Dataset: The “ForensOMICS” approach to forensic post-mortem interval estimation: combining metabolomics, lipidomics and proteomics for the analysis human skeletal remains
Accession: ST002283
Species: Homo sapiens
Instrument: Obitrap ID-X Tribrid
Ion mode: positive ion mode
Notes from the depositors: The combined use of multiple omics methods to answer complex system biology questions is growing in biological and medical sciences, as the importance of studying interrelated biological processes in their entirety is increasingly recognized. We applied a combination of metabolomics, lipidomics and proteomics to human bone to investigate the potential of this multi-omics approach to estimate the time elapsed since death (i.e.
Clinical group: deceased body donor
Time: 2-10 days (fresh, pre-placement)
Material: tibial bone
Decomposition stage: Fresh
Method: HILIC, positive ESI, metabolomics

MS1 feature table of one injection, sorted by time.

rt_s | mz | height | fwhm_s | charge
130 | 226.1431 | 2.6e5 | 3 | -
130 | 325.1990 | 2.5e5 | 7 | -
130 | 330.2630 | 2.5e5 | 5 | -
130 | 315.1947 | 2.2e5 | 4 | -
130 | 386.2534 | 2.2e5 | 6 | -
130 | 529.7053 | 2.1e5 | 4 | 3
130 | 237.1690 | 2.1e5 | 6 | -
130 | 298.2004 | 2.1e5 | 3 | -
130 | 616.7672 | 2.1e5 | 4 | -
130 | 237.1479 | 2.0e5 | 5 | -
130 | 312.2158 | 2.0e5 | 2 | -
130 | 379.2468 | 1.9e5 | 6 | -
130 | 363.2525 | 1.9e5 | 2 | -
130 | 212.1639 | 1.9e5 | 3 | -
130 | 198.1483 | 1.8e5 | 4 | -
130 | 355.2460 | 1.6e5 | 4 | -
130 | 352.2476 | 1.5e5 | 5 | -
130 | 346.2585 | 1.4e5 | 5 | -
130 | 109.1008 | 1.4e5 | 5 | -
130 | 323.1835 | 1.3e5 | 8 | -
130 | 279.2314 | 1.3e5 | 3 | -
130 | 177.1269 | 1.1e5 | 5 | -
130 | 326.2316 | 1.1e5 | 3 | -
130 | 289.1789 | 8.3e4 | 4 | -
130 | 391.2094 | 3.2e5 | 6 | -
130 | 270.1693 | 2.8e5 | 5 | -
130 | 252.1587 | 2.7e5 | 10 | -
130 | 785.5399 | 2.5e5 | 4 | 2
130 | 193.1429 | 2.2e5 | 5 | -
130 | 544.3802 | 2.1e5 | 5 | 3
130 | 807.5543 | 2.0e5 | 3 | -
130 | 307.1897 | 2.0e5 | 7 | -
130 | 904.5463 | 2.0e5 | 3 | -
130 | 345.2270 | 1.8e5 | 2 | -
130 | 601.4174 | 1.7e5 | 4 | 3
130 | 297.2416 | 1.6e5 | 2 | -
130 | 244.1536 | 1.4e5 | 5 | -
130 | 100.1818 | 1.4e5 | 3 | -
130 | 211.1324 | 1.3e5 | 3 | -
130 | 432.2604 | 9.0e4 | 9 | -
131 | 213.1479 | 2.8e5 | 4 | -
131 | 369.2256 | 2.5e5 | 5 | -
131 | 306.1692 | 1.7e5 | 3 | -
131 | 303.2158 | 1.2e5 | 5 | -
131 | 845.5876 | 3.9e5 | 5 | -
131 | 367.2095 | 3.9e5 | 9 | -
131 | 185.1279 | 1.9e5 | 12 | -
131 | 278.2192 | 1.1e5 | 4 | -
132 | 365.1936 | 3.6e5 | 5 | 1
132 | 667.9140 | 2.7e5 | 4 | 2
132 | 268.1747 | 2.7e5 | 3 | -
132 | 808.0549 | 2.1e5 | 5 | -
132 | 407.2039 | 2.1e5 | 5 | -
132 | 666.9717 | 1.8e5 | 4 | -
132 | 396.2355 | 1.6e5 | 5 | -
132 | 269.1853 | 1.5e5 | 4 | -
132 | 630.4408 | 1.1e5 | 5 | -
132 | 689.4249 | 2.3e5 | 6 | 2
132 | 229.1176 | 1.9e5 | 4 | -
132 | 688.4825 | 1.9e5 | 6 | -
132 | 340.3568 | 1.9e5 | 3 | -
132 | 559.0551 | 1.6e5 | 6 | 3
132 | 267.1698 | 1.3e5 | 4 | -
132 | 363.2019 | 1.2e5 | 3 | -
132 | 258.1692 | 1.2e5 | 5 | -
132 | 368.4252 | 1.1e5 | 3 | -
132 | 292.1518 | 6.2e4 | 4 | -
133 | 253.1637 | 1.5e5 | 3 | -
133 | 384.2228 | 1.3e5 | 3 | -
134 | 250.1430 | 1.3e5 | 7 | -
134 | 428.2483 | 1.0e5 | 3 | -
134 | 643.9064 | 9.2e4 | 23 | -
134 | 797.4957 | 7.8e4 | 5 | -
134 | 133.0855 | 5.6e4 | 12 | -
134 | 392.3522 | 1.2e5 | 5 | -
134 | 255.1696 | 1.2e5 | 6 | -
135 | 284.3304 | 3.8e5 | 3 | -
135 | 829.5669 | 1.2e5 | 7 | -
135 | 309.1412 | 1.2e5 | 2 | -
135 | 631.1049 | 1.1e5 | 6 | 3
135 | 380.3158 | 9.9e4 | 4 | -
135 | 314.2164 | 9.2e4 | 3 | -
135 | 149.0229 | 7.4e4 | 23 | -
135 | 223.1533 | 3.7e5 | 5 | -
135 | 242.2834 | 3.5e5 | 3 | -
135 | 342.3725 | 2.2e5 | 4 | -
135 | 114.0909 | 1.9e5 | 3 | -
135 | 287.1594 | 1.7e5 | 5 | -
135 | 186.1119 | 1.1e5 | 4 | -
135 | 270.1440 | 1.1e5 | 8 | -
135 | 245.1355 | 6.9e4 | 5 | -
136 | 732.5084 | 3.4e5 | 3 | 2
136 | 710.9970 | 2.9e5 | 2 | -
136 | 904.6905 | 2.8e5 | 6 | -
136 | 948.7167 | 2.8e5 | 5 | 1
136 | 772.6124 | 2.7e5 | 3 | -
136 | 267.1581 | 2.7e5 | 6 | -
136 | 992.7429 | 2.5e5 | 7 | 1
136 | 712.5063 | 2.5e5 | 2 | -
136 | 491.3731 | 2.5e5 | 12 | -
